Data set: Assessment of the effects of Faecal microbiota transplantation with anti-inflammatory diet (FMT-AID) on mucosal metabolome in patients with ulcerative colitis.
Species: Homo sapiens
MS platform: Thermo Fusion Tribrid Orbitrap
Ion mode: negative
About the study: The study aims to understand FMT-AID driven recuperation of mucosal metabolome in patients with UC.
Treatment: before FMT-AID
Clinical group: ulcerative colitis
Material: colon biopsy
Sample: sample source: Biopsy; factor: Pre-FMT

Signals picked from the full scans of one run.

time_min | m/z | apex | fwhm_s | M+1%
5.00 | 318.1096 | 1.8e4 | 7 | -
5.00 | 612.1409 | 1.2e4 | 17 | -
5.00 | 112.0515 | 1.1e4 | 78 | -
5.03 | 244.0286 | 9.8e4 | 62 | 10
5.03 | 473.2371 | 3.8e4 | 9 | -
5.03 | 418.1292 | 2.6e4 | 5 | -
5.03 | 464.2505 | 1.8e4 | 7 | -
5.03 | 430.0385 | 1.6e4 | 49 | -
5.03 | 420.1450 | 1.4e4 | 10 | -
5.03 | 153.0192 | 1.1e4 | 62 | -
5.06 | 318.0288 | 1.5e5 | 7 | -
5.06 | 281.0992 | 1.3e5 | 7 | -
5.06 | 254.0802 | 7.2e4 | 7 | -
5.06 | 317.0207 | 4.5e4 | 7 | -
5.06 | 301.0261 | 4.4e4 | 7 | -
5.06 | 276.0621 | 4.4e4 | 7 | -
5.06 | 88.0402 | 3.8e4 | 7 | -
5.06 | 708.3223 | 2.9e4 | 9 | -
5.09 | 385.1732 | 4.8e4 | 7 | -
5.09 | 387.2253 | 4.4e4 | 9 | -
5.09 | 409.1104 | 1.2e4 | 33 | -
5.09 | 182.8966 | 1.1e4 | 42 | -
5.12 | 611.1369 | 4.6e4 | 29 | -
5.12 | 352.1043 | 3.3e4 | 21 | -
5.12 | 360.0718 | 1.8e4 | 40 | -
5.12 | 420.8416 | 1.2e4 | 49 | -
5.15 | 255.8222 | 6.1e4 | 50 | -
5.15 | 259.8163 | 2.8e4 | 49 | -
5.15 | 366.0224 | 2.3e4 | 61 | -
5.15 | 371.1942 | 1.7e4 | 14 | -
5.15 | 309.8703 | 1.3e4 | 132 | -
5.15 | 187.8608 | 1.2e4 | 55 | -
5.18 | 727.4010 | 1.3e5 | 9 | 38
5.18 | 295.0760 | 6.5e4 | 7 | -
5.18 | 424.2207 | 2.4e4 | 9 | -
5.18 | 194.0458 | 2.2e4 | 10 | -
5.18 | 222.9498 | 1.5e4 | 52 | -
5.18 | 125.8731 | 1.2e4 | 26 | -
5.18 | 184.0615 | 1.1e4 | 14 | -
5.18 | 95.0249 | 1.1e4 | 78 | -
5.20 | 251.1039 | 2.7e4 | 12 | -
5.20 | 288.1569 | 2.3e4 | 14 | -
5.20 | 449.5887 | 2.0e4 | 33 | -
5.20 | 513.1969 | 1.2e4 | 10 | -
5.23 | 483.2192 | 4.8e4 | 9 | -
5.23 | 451.2085 | 2.6e4 | 7 | -
5.23 | 392.1580 | 1.7e4 | 10 | -
5.23 | 236.9266 | 1.5e4 | 182 | -
5.23 | 596.1271 | 1.3e4 | 28 | -
5.26 | 189.0768 | 5.4e4 | 12 | -
5.26 | 241.8827 | 3.7e4 | 142 | -
5.26 | 332.1255 | 3.3e4 | 9 | -
5.26 | 449.1797 | 2.0e4 | 9 | -
5.26 | 198.9363 | 1.9e4 | 142 | -
5.26 | 278.1149 | 1.7e4 | 9 | -
5.26 | 322.1412 | 1.2e4 | 10 | -
5.26 | 306.9195 | 1.2e4 | 19 | -
5.26 | 157.8628 | 1.1e4 | 16 | -
5.29 | 583.2744 | 2.8e4 | 9 | -
5.29 | 335.1365 | 2.7e4 | 10 | -
5.29 | 241.8922 | 2.4e4 | 154 | -
5.29 | 640.1033 | 2.2e4 | 31 | -
5.29 | 318.1133 | 1.8e4 | 10 | -
5.29 | 154.0508 | 1.8e4 | 40 | -
5.29 | 321.0496 | 1.4e4 | 57 | -
5.29 | 315.1679 | 1.2e4 | 14 | -
5.32 | 257.8193 | 6.4e4 | 50 | -
5.32 | 143.9327 | 3.7e4 | 104 | -
5.32 | 352.8541 | 2.4e4 | 166 | -
5.32 | 316.0400 | 1.7e4 | 82 | -
5.32 | 165.8943 | 1.6e4 | 36 | -
5.32 | 466.0528 | 1.6e4 | 153 | -
5.32 | 373.1733 | 1.5e4 | 9 | -
5.32 | 384.9359 | 1.5e4 | 29 | -
5.32 | 157.8723 | 1.1e4 | 7 | -
5.32 | 137.8990 | 1.1e4 | 49 | -
5.35 | 221.0932 | 8.1e4 | 12 | -
5.35 | 337.0447 | 7.6e4 | 71 | -
5.35 | 215.8685 | 4.3e4 | 43 | -
5.35 | 265.8511 | 4.0e4 | 31 | -
5.35 | 289.0808 | 1.4e4 | 9 | -
5.38 | 364.1536 | 8.4e4 | 7 | -
5.38 | 346.1624 | 2.7e4 | 10 | -
5.38 | 645.2864 | 1.4e4 | 7 | -
5.38 | 458.2263 | 1.4e4 | 7 | -
5.41 | 185.0431 | 1.4e5 | 9 | -
5.41 | 199.9782 | 1.2e5 | 9 | -
5.41 | 176.0386 | 6.2e4 | 16 | -
5.41 | 261.9784 | 2.6e4 | 7 | -
5.41 | 457.0475 | 1.3e4 | 64 | -
5.44 | 202.0333 | 5.5e4 | 7 | -
5.44 | 612.3487 | 4.7e4 | 7 | -
5.44 | 245.1144 | 3.1e4 | 9 | -
5.44 | 316.1517 | 2.8e4 | 12 | -
5.46 | 339.0578 | 2.0e5 | 9 | -
5.46 | 394.0110 | 9.4e4 | 9 | -
5.46 | 407.1731 | 9.1e4 | 5 | -
5.46 | 348.0055 | 8.8e4 | 9 | -
5.46 | 429.1550 | 8.5e4 | 7 | -
5.46 | 261.0415 | 8.4e4 | 9 | -
5.46 | 333.0411 | 7.4e4 | 9 | -
5.46 | 349.0135 | 5.4e4 | 9 | -
5.46 | 407.0455 | 4.2e4 | 10 | -
5.46 | 329.0290 | 3.9e4 | 9 | -
5.46 | 351.0137 | 3.9e4 | 9 | -
5.46 | 287.0443 | 3.8e4 | 7 | -
5.46 | 461.9987 | 3.3e4 | 9 | -
5.46 | 406.1949 | 3.2e4 | 10 | -
5.46 | 317.0633 | 3.1e4 | 7 | -
5.46 | 443.9936 | 2.8e4 | 9 | -
5.46 | 226.9964 | 2.4e4 | 73 | -
5.46 | 263.0385 | 2.3e4 | 7 | -
5.46 | 379.1759 | 2.1e4 | 9 | -
5.46 | 417.0011 | 2.0e4 | 9 | -
5.46 | 401.0286 | 2.0e4 | 7 | -
5.46 | 511.9812 | 1.5e4 | 7 | -
5.46 | 529.9861 | 1.4e4 | 7 | -
5.46 | 254.0156 | 1.1e4 | 19 | -
5.49 | 167.0325 | 6.1e4 | 7 | -
5.49 | 393.1786 | 2.2e4 | 9 | -
5.49 | 450.0888 | 2.2e4 | 14 | -
5.49 | 162.9337 | 1.1e4 | 68 | -
5.52 | 382.1010 | 2.1e5 | 17 | 16
5.52 | 583.3610 | 4.8e4 | 9 | -
5.52 | 633.0879 | 2.0e4 | 71 | -
5.52 | 476.5587 | 1.7e4 | 127 | -
5.52 | 272.1619 | 1.6e4 | 10 | -
5.52 | 423.0025 | 1.4e4 | 43 | -
5.55 | 326.0473 | 1.4e5 | 10 | 11
5.55 | 961.3176 | 3.6e4 | 35 | 49
5.55 | 464.2158 | 3.4e4 | 9 | -
5.55 | 547.3166 | 3.2e4 | 7 | -
5.55 | 205.9359 | 2.0e4 | 165 | -
5.55 | 306.0292 | 1.6e4 | 94 | -
5.55 | 394.0349 | 1.5e4 | 7 | -
5.55 | 142.9248 | 1.5e4 | 101 | -
5.55 | 476.0938 | 1.5e4 | 56 | -
5.55 | 446.0727 | 1.2e4 | 19 | -
5.55 | 113.0607 | 1.1e4 | 16 | -
5.55 | 387.1890 | 1.1e4 | 9 | -
5.58 | 142.0661 | 2.5e5 | 9 | -
5.58 | 245.1297 | 2.2e5 | 7 | -
5.58 | 291.1354 | 9.8e4 | 7 | -
5.58 | 513.3414 | 3.5e4 | 9 | -
5.58 | 513.2687 | 2.4e4 | 9 | -
5.58 | 541.3003 | 1.6e4 | 7 | -
5.58 | 158.9409 | 1.4e4 | 101 | -
5.58 | 125.8731 | 1.3e4 | 83 | -
5.58 | 173.0091 | 1.2e4 | 40 | -
5.61 | 227.1402 | 1.5e5 | 17 | 11
5.61 | 400.1983 | 8.6e4 | 9 | -
5.61 | 732.2898 | 5.0e4 | 7 | -
5.61 | 162.8390 | 4.4e4 | 88 | -
5.61 | 416.2158 | 3.7e4 | 10 | -
5.61 | 197.9024 | 3.3e4 | 165 | -
5.61 | 393.1421 | 1.7e4 | 7 | -
5.61 | 277.0655 | 1.6e4 | 9 | -
5.61 | 85.9464 | 1.5e4 | 211 | -
5.61 | 372.1894 | 1.4e4 | 7 | -
5.61 | 535.0382 | 1.3e4 | 163 | -
5.61 | 572.2696 | 1.3e4 | 10 | -
5.61 | 381.2150 | 1.3e4 | 9 | -
5.61 | 158.8931 | 1.2e4 | 130 | -
5.61 | 475.1986 | 1.2e4 | 7 | -
5.64 | 257.9845 | 2.4e5 | 9 | -
5.64 | 497.1898 | 6.0e4 | 10 | 23
5.64 | 306.0769 | 4.2e4 | 16 | -
5.64 | 295.1278 | 2.7e4 | 14 | -
5.64 | 481.1407 | 2.6e4 | 9 | -
5.64 | 330.1676 | 2.2e4 | 23 | -
5.64 | 293.1147 | 1.9e4 | 7 | -
5.67 | 230.9654 | 2.3e5 | 9 | -
5.67 | 673.0804 | 6.6e4 | 80 | -
5.67 | 232.9625 | 6.3e4 | 7 | -
5.67 | 904.2958 | 1.3e4 | 33 | -
5.70 | 227.1039 | 9.5e4 | 10 | -
5.70 | 302.1362 | 5.2e4 | 10 | -
5.70 | 192.0666 | 4.2e4 | 7 | -
5.70 | 279.0990 | 3.6e4 | 7 | -
5.70 | 127.0400 | 3.3e4 | 9 | -
5.70 | 219.0875 | 3.0e4 | 12 | -
5.70 | 538.1787 | 1.3e4 | 35 | -
5.70 | 164.8955 | 1.2e4 | 147 | -
5.70 | 208.9346 | 1.1e4 | 94 | -
5.70 | 490.0734 | 1.1e4 | 17 | -
5.72 | 176.0352 | 1.1e5 | 10 | -
5.72 | 249.0382 | 4.4e4 | 7 | -
5.72 | 376.0669 | 3.4e4 | 90 | -
5.72 | 251.1138 | 2.0e4 | 7 | -
5.72 | 222.9500 | 1.9e4 | 19 | -
5.72 | 163.0400 | 1.6e4 | 14 | -
5.72 | 236.0930 | 1.5e4 | 19 | -
5.72 | 420.8417 | 1.2e4 | 45 | -
5.72 | 538.3004 | 1.2e4 | 16 | -
5.72 | 536.8234 | 1.1e4 | 59 | -
5.75 | 428.2885 | 3.9e4 | 10 | -
5.75 | 236.9297 | 3.1e4 | 170 | -
5.75 | 208.0615 | 1.9e4 | 17 | -
5.75 | 239.0311 | 1.5e4 | 7 | -
5.75 | 182.8967 | 1.4e4 | 104 | -
5.78 | 197.8079 | 1.4e5 | 7 | -
5.78 | 565.0488 | 1.3e5 | 172 | -
5.78 | 255.8224 | 9.6e4 | 36 | -
5.78 | 195.8109 | 9.3e4 | 10 | -
5.78 | 257.8195 | 9.2e4 | 68 | -
5.78 | 219.0511 | 5.8e4 | 26 | -
5.78 | 199.8050 | 5.6e4 | 9 | -
5.78 | 490.2316 | 4.1e4 | 9 | -
5.78 | 207.8368 | 3.0e4 | 26 | -
5.78 | 205.8397 | 3.0e4 | 38 | -
5.78 | 136.8630 | 2.7e4 | 26 | -
5.78 | 314.1727 | 1.7e4 | 10 | -
5.78 | 360.1782 | 1.6e4 | 14 | -
5.78 | 758.2378 | 1.2e4 | 30 | -
5.81 | 225.8974 | 9.9e4 | 165 | -
5.81 | 322.1413 | 5.9e4 | 10 | -
5.81 | 217.8657 | 2.9e4 | 95 | -
5.81 | 490.8182 | 1.3e4 | 177 | -
5.84 | 258.0420 | 2.0e5 | 14 | 8
5.84 | 192.0301 | 1.8e5 | 12 | -
5.84 | 191.0575 | 1.4e5 | 16 | -
5.84 | 275.0323 | 8.0e4 | 12 | -
5.84 | 192.0500 | 7.9e4 | 12 | -
5.84 | 174.0196 | 7.6e4 | 12 | -
5.84 | 142.0509 | 5.7e4 | 17 | -
5.84 | 289.9799 | 5.6e4 | 12 | -
5.84 | 146.9232 | 4.0e4 | 73 | -
5.84 | 197.0585 | 3.7e4 | 66 | -
5.84 | 284.1619 | 3.2e4 | 14 | -
5.84 | 255.0261 | 3.1e4 | 9 | -
5.84 | 148.0437 | 2.9e4 | 12 | -
5.84 | 272.9772 | 2.8e4 | 10 | -
5.84 | 248.0132 | 2.6e4 | 12 | -
5.84 | 174.9264 | 2.4e4 | 161 | -
5.84 | 457.5864 | 2.1e4 | 52 | -
5.84 | 318.9828 | 2.1e4 | 10 | -
5.84 | 175.0274 | 2.0e4 | 12 | -
5.84 | 308.9539 | 1.9e4 | 9 | -
5.84 | 334.9776 | 1.9e4 | 10 | -
5.84 | 485.5640 | 1.8e4 | 121 | -
5.84 | 446.0727 | 1.6e4 | 42 | -
5.84 | 187.8610 | 1.2e4 | 40 | -
5.84 | 164.8361 | 1.1e4 | 10 | -
5.87 | 549.0886 | 6.4e4 | 69 | -
5.87 | 161.0818 | 2.4e4 | 10 | -
5.87 | 124.0073 | 2.1e4 | 24 | -
5.87 | 561.2688 | 1.7e4 | 7 | -
5.87 | 162.0196 | 1.2e4 | 16 | -
5.90 | 259.1302 | 1.6e5 | 7 | -
5.90 | 146.0246 | 3.6e4 | 16 | -
5.90 | 584.3788 | 3.1e4 | 10 | -
5.90 | 75.0086 | 2.4e4 | 128 | -
5.93 | 158.0822 | 1.2e5 | 14 | -
5.93 | 322.0029 | 3.8e4 | 10 | -
5.93 | 147.0324 | 2.8e4 | 10 | -
5.93 | 304.0443 | 2.7e4 | 10 | -
5.93 | 226.0278 | 2.5e4 | 7 | -
5.93 | 508.1185 | 2.2e4 | 33 | -
5.93 | 381.1133 | 2.0e4 | 7 | -
5.93 | 91.0052 | 1.7e4 | 21 | -
5.93 | 413.2049 | 1.7e4 | 14 | -
5.93 | 220.0615 | 1.5e4 | 16 | -
5.93 | 291.0991 | 1.4e4 | 10 | -
5.98 | 206.0459 | 1.3e5 | 9 | -
5.98 | 258.0387 | 1.2e5 | 9 | -
5.98 | 267.0262 | 6.0e4 | 7 | -
5.98 | 706.2867 | 5.9e4 | 9 | -
5.98 | 159.0325 | 4.7e4 | 7 | -
5.98 | 326.0264 | 4.5e4 | 9 | -
5.98 | 228.0279 | 3.3e4 | 7 | -
5.98 | 335.9820 | 3.1e4 | 7 | -
5.98 | 656.3638 | 2.8e4 | 10 | -
5.98 | 234.0410 | 2.7e4 | 9 | -
5.98 | 174.0560 | 2.4e4 | 29 | -
5.98 | 155.8656 | 2.2e4 | 92 | -
5.98 | 250.0102 | 2.0e4 | 7 | -
5.98 | 112.9871 | 1.6e4 | 19 | -
6.01 | 515.2844 | 5.2e4 | 10 | -
6.01 | 438.0751 | 3.6e4 | 73 | 33
6.01 | 681.2867 | 1.5e4 | 7 | -
6.01 | 236.0566 | 1.4e4 | 14 | -
6.01 | 374.1099 | 1.3e4 | 24 | -
6.01 | 199.8995 | 1.1e4 | 104 | -
6.04 | 350.1362 | 4.1e4 | 9 | -
6.04 | 138.9801 | 3.4e4 | 182 | -
6.04 | 299.9195 | 2.7e4 | 225 | -
6.04 | 342.1676 | 2.0e4 | 10 | -
6.04 | 139.0149 | 1.4e4 | 9 | -
6.04 | 291.8654 | 1.3e4 | 90 | -
6.07 | 146.9232 | 3.6e4 | 16 | -
6.07 | 257.9139 | 2.6e4 | 165 | -
6.07 | 324.1933 | 1.9e4 | 14 | -
6.07 | 474.1745 | 1.9e4 | 9 | -
6.07 | 454.1898 | 1.8e4 | 9 | -
6.07 | 394.1253 | 1.8e4 | 55 | -
6.07 | 288.9385 | 1.6e4 | 14 | -
6.07 | 552.1909 | 1.1e4 | 7 | -
6.10 | 410.1576 | 1.5e5 | 9 | 16
6.10 | 484.2034 | 1.1e5 | 10 | 18
6.10 | 588.1109 | 8.5e4 | 66 | -
6.10 | 452.1926 | 6.1e4 | 10 | -
6.10 | 479.2115 | 3.0e4 | 10 | -
6.10 | 516.1414 | 2.5e4 | 9 | -
6.10 | 472.2420 | 1.2e4 | 26 | -
6.13 | 138.0559 | 2.5e5 | 9 | -
6.13 | 281.1121 | 1.3e5 | 7 | -
6.13 | 182.0458 | 4.4e4 | 9 | -
6.13 | 93.0345 | 3.8e4 | 7 | -
6.13 | 265.9526 | 2.6e4 | 9 | -
6.13 | 612.1223 | 1.5e4 | 57 | -
6.13 | 478.1452 | 1.3e4 | 7 | -
6.13 | 279.8570 | 1.1e4 | 45 | -
6.13 | 356.1834 | 1.1e4 | 7 | -
6.13 | 309.1130 | 1.1e4 | 16 | -
6.16 | 215.0827 | 7.0e4 | 7 | -
6.16 | 216.0880 | 2.4e4 | 12 | -
6.16 | 336.1207 | 1.7e4 | 9 | -
6.16 | 238.9130 | 1.6e4 | 151 | -
6.16 | 275.9064 | 1.6e4 | 220 | -
6.16 | 674.0836 | 1.5e4 | 94 | -
6.16 | 461.5946 | 1.2e4 | 19 | -
6.19 | 146.9233 | 4.3e4 | 16 | -
6.19 | 529.2634 | 1.6e4 | 9 | -
6.19 | 589.1148 | 1.6e4 | 75 | -
6.19 | 365.8841 | 1.4e4 | 66 | -
6.22 | 477.5665 | 4.8e4 | 159 | -
6.22 | 135.0298 | 3.9e4 | 253 | -
6.22 | 613.3327 | 3.3e4 | 9 | -
6.22 | 378.9191 | 2.8e4 | 139 | -
6.22 | 161.9355 | 2.7e4 | 108 | -
6.22 | 231.8715 | 2.6e4 | 121 | -
6.22 | 309.8568 | 1.3e4 | 156 | -
6.22 | 442.2790 | 1.3e4 | 7 | -
6.22 | 223.9087 | 1.2e4 | 26 | -
6.25 | 275.8801 | 5.4e4 | 118 | -
6.25 | 136.8631 | 4.5e4 | 35 | -
6.25 | 307.8909 | 4.0e4 | 121 | -
6.25 | 135.9019 | 3.6e4 | 168 | -
6.25 | 221.8426 | 3.3e4 | 90 | -
6.25 | 315.8337 | 2.5e4 | 90 | -
6.25 | 690.3124 | 2.1e4 | 9 | -
6.25 | 317.8308 | 2.0e4 | 125 | -
6.25 | 550.0924 | 1.4e4 | 62 | -
6.25 | 421.8842 | 1.2e4 | 113 | -
6.25 | 248.9001 | 1.2e4 | 146 | -
6.25 | 137.8990 | 1.1e4 | 29 | -
6.27 | 325.8626 | 3.2e4 | 121 | -
6.27 | 267.8483 | 3.0e4 | 90 | -
6.27 | 165.8944 | 2.2e4 | 87 | -
6.27 | 558.0656 | 1.8e4 | 146 | -
6.27 | 100.9259 | 1.5e4 | 203 | -
6.27 | 138.9875 | 1.4e4 | 147 | -
6.27 | 218.9825 | 1.4e4 | 139 | -
6.27 | 327.8597 | 1.4e4 | 113 | -
6.27 | 146.9829 | 1.2e4 | 177 | -
6.30 | 277.1230 | 4.4e4 | 7 | -
6.30 | 295.1403 | 3.2e4 | 7 | -
6.30 | 273.0021 | 3.1e4 | 173 | -
6.30 | 524.9401 | 3.1e4 | 158 | -
6.30 | 588.0762 | 2.4e4 | 170 | -
6.30 | 199.0014 | 1.4e4 | 222 | -
6.30 | 122.8941 | 1.3e4 | 149 | -
6.30 | 112.0040 | 1.2e4 | 28 | -
6.30 | 461.1118 | 1.1e4 | 24 | -
6.30 | 139.0399 | 1.1e4 | 9 | -
6.30 | 311.8339 | 1.1e4 | 55 | -
6.33 | 371.9015 | 5.1e4 | 175 | -
6.33 | 596.1846 | 3.1e4 | 38 | -
6.33 | 222.9504 | 2.7e4 | 128 | -
6.33 | 252.9165 | 2.3e4 | 165 | -
6.33 | 91.0048 | 2.2e4 | 62 | -
6.33 | 413.2049 | 2.0e4 | 10 | -
6.33 | 181.9377 | 1.7e4 | 166 | -
6.33 | 236.8781 | 1.1e4 | 139 | -
6.36 | 285.9089 | 1.5e5 | 175 | -
6.36 | 378.1693 | 1.3e5 | 7 | -
6.36 | 763.3579 | 7.4e4 | 9 | 75
6.36 | 566.0524 | 2.2e4 | 168 | -
6.36 | 307.8563 | 1.9e4 | 166 | -
6.36 | 275.9189 | 1.5e4 | 165 | -
6.36 | 488.1719 | 1.1e4 | 7 | -
6.36 | 150.9468 | 1.1e4 | 22 | -
6.39 | 220.0650 | 1.5e5 | 10 | 7
6.39 | 395.1247 | 6.6e4 | 7 | -
6.39 | 426.0229 | 6.4e4 | 158 | -
6.39 | 303.9139 | 6.0e4 | 156 | -
6.39 | 195.8109 | 5.8e4 | 10 | -
6.39 | 153.8685 | 3.7e4 | 87 | -
6.39 | 353.8966 | 3.7e4 | 113 | -
6.39 | 368.1058 | 3.4e4 | 5 | -
6.39 | 607.0792 | 3.4e4 | 191 | -
6.39 | 246.8867 | 2.5e4 | 137 | -
6.39 | 92.9279 | 2.4e4 | 217 | -
6.39 | 668.0970 | 2.3e4 | 128 | -
6.39 | 628.0573 | 2.1e4 | 163 | -
6.39 | 629.0748 | 1.9e4 | 127 | -
6.39 | 104.9281 | 1.4e4 | 69 | -
6.39 | 288.0528 | 1.4e4 | 16 | -
6.39 | 300.9027 | 1.4e4 | 102 | -
6.39 | 232.9353 | 1.2e4 | 36 | -
